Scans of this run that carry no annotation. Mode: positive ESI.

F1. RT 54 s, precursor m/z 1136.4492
mz: 400.1631, int: 13; mz: 428.1574, int: 6; mz: 981.3787, int: 4; mz: 999.3840, int: 13; mz: 1017.3924, int: 24; mz: 1018.3891, int: 8; mz: 1035.4048, int: 7; mz: 1044.4144, int: 4; mz: 1062.4484, int: 6; mz: 1074.4493, int: 4; mz: 1118.4355, int: 19; mz: 1119.4321, int: 15; mz: 1120.4293, int: 6; mz: 1136.4491, int: 100

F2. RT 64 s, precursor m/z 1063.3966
mz: 327.1089, int: 36; mz: 355.1035, int: 9; mz: 527.1891, int: 4; mz: 872.3521, int: 10; mz: 926.3273, int: 25; mz: 927.3309, int: 4; mz: 944.3362, int: 28; mz: 945.3399, int: 8; mz: 962.3511, int: 11; mz: 986.3497, int: 6; mz: 989.3942, int: 7; mz: 1001.3973, int: 4; mz: 1045.3811, int: 8; mz: 1063.3960, int: 100

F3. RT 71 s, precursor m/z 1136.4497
mz: 383.1356, int: 3; mz: 400.1620, int: 16; mz: 428.1569, int: 4; mz: 945.4154, int: 4; mz: 999.3791, int: 17; mz: 1000.3722, int: 3; mz: 1017.3889, int: 23; mz: 1018.3940, int: 4; mz: 1035.4023, int: 8; mz: 1062.4587, int: 4; mz: 1118.4384, int: 17; mz: 1119.4279, int: 13; mz: 1120.4186, int: 3; mz: 1136.4492, int: 100

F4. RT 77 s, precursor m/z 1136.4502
mz: 356.0848, int: 7; mz: 372.6861, int: 6; mz: 381.9758, int: 7; mz: 400.1621, int: 13; mz: 428.1582, int: 8; mz: 557.5629, int: 6; mz: 671.2810, int: 8; mz: 945.4054, int: 10; mz: 999.3779, int: 20; mz: 1017.3926, int: 28; mz: 1035.4050, int: 8; mz: 1118.4336, int: 21; mz: 1119.4241, int: 16; mz: 1136.4457, int: 100

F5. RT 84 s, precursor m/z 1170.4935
mz: 289.1656, int: 10; mz: 358.8348, int: 5; mz: 888.3840, int: 11; mz: 906.3938, int: 17; mz: 911.6693, int: 5; mz: 1007.4385, int: 6; mz: 1015.4111, int: 5; mz: 1025.4536, int: 100; mz: 1026.4541, int: 22; mz: 1033.4180, int: 13; mz: 1051.4287, int: 10; mz: 1152.4827, int: 27; mz: 1153.4777, int: 12; mz: 1170.4941, int: 25

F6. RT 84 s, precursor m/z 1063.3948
mz: 327.1089, int: 35; mz: 355.1049, int: 8; mz: 831.3353, int: 5; mz: 872.3528, int: 8; mz: 926.3239, int: 21; mz: 927.3316, int: 7; mz: 944.3378, int: 25; mz: 945.3450, int: 7; mz: 962.3495, int: 9; mz: 986.3619, int: 4; mz: 989.3926, int: 5; mz: 1045.3881, int: 9; mz: 1051.4335, int: 4; mz: 1063.3972, int: 100

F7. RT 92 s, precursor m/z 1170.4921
mz: 289.1659, int: 7; mz: 317.1609, int: 5; mz: 888.3834, int: 9; mz: 906.3954, int: 17; mz: 924.4073, int: 5; mz: 1007.4401, int: 7; mz: 1015.4050, int: 5; mz: 1025.4541, int: 100; mz: 1026.4547, int: 25; mz: 1033.4199, int: 10; mz: 1051.4336, int: 10; mz: 1152.4779, int: 39; mz: 1153.4841, int: 13; mz: 1170.4904, int: 32

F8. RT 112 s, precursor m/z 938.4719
mz: 380.2655, int: 49; mz: 711.4155, int: 81; mz: 712.4188, int: 18; mz: 768.4366, int: 27; mz: 802.4680, int: 68; mz: 803.4714, int: 17; mz: 814.4695, int: 15; mz: 840.4476, int: 39; mz: 841.4514, int: 11; mz: 846.4583, int: 20; mz: 864.4686, int: 100; mz: 865.4712, int: 27; mz: 876.4689, int: 11; mz: 902.4490, int: 29

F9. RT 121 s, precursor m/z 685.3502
mz: 143.0815, int: 3; mz: 171.0766, int: 10; mz: 228.0980, int: 8; mz: 302.1713, int: 40; mz: 303.1742, int: 4; mz: 341.1451, int: 3; mz: 359.1929, int: 19; mz: 398.1669, int: 10; mz: 416.1775, int: 3; mz: 426.1987, int: 4; mz: 483.2579, int: 8; mz: 511.2506, int: 9; mz: 529.2618, int: 100; mz: 530.2650, int: 17

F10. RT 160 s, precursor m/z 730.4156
mz: 110.0714, int: 1; mz: 116.0707, int: 1; mz: 129.1024, int: 3; mz: 171.0769, int: 1; mz: 589.3319, int: 5; mz: 633.3558, int: 3; mz: 686.3852, int: 64; mz: 687.3882, int: 14; mz: 712.3988, int: 1; mz: 730.4117, int: 100

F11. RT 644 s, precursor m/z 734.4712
mz: 158.9644, int: 4; mz: 167.9800, int: 12; mz: 185.9903, int: 5; mz: 226.9518, int: 16; mz: 240.9669, int: 4; mz: 301.2116, int: 2; mz: 327.0049, int: 3; mz: 413.2065, int: 9; mz: 415.2215, int: 5; mz: 435.1883, int: 2; mz: 478.2311, int: 10; mz: 480.2446, int: 4; mz: 691.4293, int: 5; mz: 734.4714, int: 100

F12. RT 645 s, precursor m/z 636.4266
mz: 123.0419, int: 4; mz: 158.9643, int: 24; mz: 159.9676, int: 4; mz: 226.9518, int: 88; mz: 227.9552, int: 19; mz: 228.9562, int: 10; mz: 243.9417, int: 6; mz: 296.9934, int: 4; mz: 362.9271, int: 4; mz: 438.2272, int: 2; mz: 495.4411, int: 5; mz: 636.4250, int: 100

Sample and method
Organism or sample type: Variovorax sp. OV084
Mass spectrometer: Q Exactive
Preparation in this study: Culture supernatant dried, extracted with methanol:water 1:1; reverse phase C18 LC-MS/MS on Q Exactive, positive electrospray ionization.
Material: culture supernatant
Strain: Variovorax sp. OV084
Extract: methanol-water (1:1)
Method: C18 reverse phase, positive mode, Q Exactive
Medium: R2A
Study: Populus trees 153 microbial isolates
Keywords: Populus tree, Plant-microbiome
